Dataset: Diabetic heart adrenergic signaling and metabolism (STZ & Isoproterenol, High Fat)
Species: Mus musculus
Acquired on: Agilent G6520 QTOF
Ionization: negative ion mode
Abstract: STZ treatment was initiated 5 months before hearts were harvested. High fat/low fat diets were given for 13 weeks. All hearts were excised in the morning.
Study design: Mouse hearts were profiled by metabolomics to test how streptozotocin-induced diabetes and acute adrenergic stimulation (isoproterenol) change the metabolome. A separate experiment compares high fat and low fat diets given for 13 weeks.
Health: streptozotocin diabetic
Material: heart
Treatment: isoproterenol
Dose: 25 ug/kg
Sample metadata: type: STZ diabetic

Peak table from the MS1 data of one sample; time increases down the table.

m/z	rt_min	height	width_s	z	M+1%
197.951	22.53	8.4e2	36	-	-
147.025	22.55	3.4e3	21	-	-
198.949	22.55	2.4e3	275	-	-
248.971	22.55	1.2e3	17	-	-
661.057	22.55	1.0e3	10	-	-
405.017	22.55	8.2e2	14	-	-
194.929	22.57	9.7e2	6	-	-
377.983	22.57	9.1e2	18	-	-
301.005	22.60	2.1e3	25	-	-
412.070	22.60	1.1e3	22	-	-
764.031	22.62	2.0e3	11	1	41
449.941	22.65	2.0e3	27	-	-
621.005	22.65	1.2e3	7	1	44
528.912	22.70	1.5e3	30	1	40
229.005	22.75	1.2e3	5	-	-
184.981	22.75	8.9e2	10	-	-
352.848	22.80	8.0e2	15	-	-
366.883	22.80	7.8e2	9	-	-
1112.962	22.81	1.2e3	530	-	-
938.974	22.83	8.9e2	56	-	-
85.027	22.86	3.0e3	10	-	-
196.970	22.90	1.2e3	6	-	-
194.906	22.93	2.7e3	13	-	-
559.055	22.95	1.3e3	51	-	-
229.004	22.95	1.1e3	10	-	-
184.980	22.95	1.0e3	8	-	-
318.876	22.96	7.9e2	55	-	-
273.876	22.96	7.8e2	40	-	-
168.986	22.98	1.9e3	9	-	-
311.898	22.98	8.4e2	14	-	-
256.228	23.01	8.4e2	14	-	-
272.876	23.06	3.0e3	236	-	-
214.908	23.06	2.0e3	36	-	-
314.895	23.08	1.1e3	26	-	-
311.901	23.08	8.4e2	12	-	-
330.908	23.10	1.0e3	35	-	-
346.048	23.10	9.3e2	11	-	-
230.908	23.13	8.2e2	16	-	-
270.887	23.13	8.0e2	15	-	-
210.925	23.16	2.4e3	93	-	-
350.851	23.16	9.9e2	26	-	-
268.894	23.16	9.1e2	51	-	-
256.230	23.18	8.2e2	133	-	-
288.902	23.23	3.7e3	95	-	-
370.860	23.23	1.1e3	99	-	-
332.850	23.28	9.6e2	59	-	-
364.880	23.29	1.9e3	83	-	-
366.879	23.31	1.6e3	64	-	-
156.940	23.34	1.6e3	62	-	-
350.851	23.36	1.0e3	105	-	-
78.957	23.38	1.7e3	9	-	-
168.978	23.39	2.9e3	9	-	-
324.929	23.39	2.5e3	10	-	-
246.950	23.39	9.7e2	9	-	-
402.905	23.41	1.4e3	9	-	-
282.247	23.41	8.6e2	15	-	-
150.967	23.43	1.1e3	6	-	-
461.261	23.43	8.6e2	31	-	-
194.912	23.44	2.1e3	12	-	-
116.955	23.46	1.6e3	55	-	-
280.229	23.48	9.5e2	64	-	-
273.878	23.49	8.8e2	20	-	-
289.903	23.49	8.5e2	46	-	-
138.936	23.51	1.2e3	98	-	-
214.908	23.54	2.4e3	25	-	-
229.004	23.56	1.0e3	39	-	-
314.899	23.58	1.1e3	11	-	-
230.911	23.58	7.9e2	38	-	-
156.941	23.68	1.6e3	54	-	-
959.965	23.69	8.4e2	10	-	-
418.101	23.76	1.6e3	12	-	-
330.853	23.76	7.8e2	30	-	-
196.899	23.78	1.7e3	135	-	-
234.916	23.81	4.0e3	139	1	11
314.901	23.81	1.1e3	13	-	-
346.047	23.81	9.0e2	37	-	-
197.952	23.83	8.7e2	32	-	-
398.854	23.92	7.9e2	28	-	-
314.898	23.94	1.2e3	13	-	-
433.284	23.96	7.9e2	97	-	-
214.909	23.97	2.1e3	35	-	-
311.899	24.01	1.1e3	111	-	-
366.878	24.01	9.3e2	18	-	-
268.893	24.01	7.8e2	24	-	-
338.887	24.06	1.2e3	140	-	-
314.894	24.06	8.6e2	4	-	-
380.895	24.06	7.9e2	82	-	-
294.882	24.07	1.2e3	89	-	-
260.912	24.09	1.2e3	52	-	-
318.876	24.11	8.4e2	28	-	-
116.956	24.12	1.9e3	14	-	-
1121.995	24.12	1.1e3	118	-	-
194.910	24.19	2.1e3	8	-	-
116.954	24.19	1.6e3	13	-	-
357.080	24.24	7.9e2	6	-	-
448.996	24.26	1.6e3	12	-	-
294.987	24.26	1.2e3	22	-	-
581.960	24.27	1.6e3	8	-	-
559.054	24.27	1.5e3	20	-	-
483.966	24.27	1.2e3	15	-	-
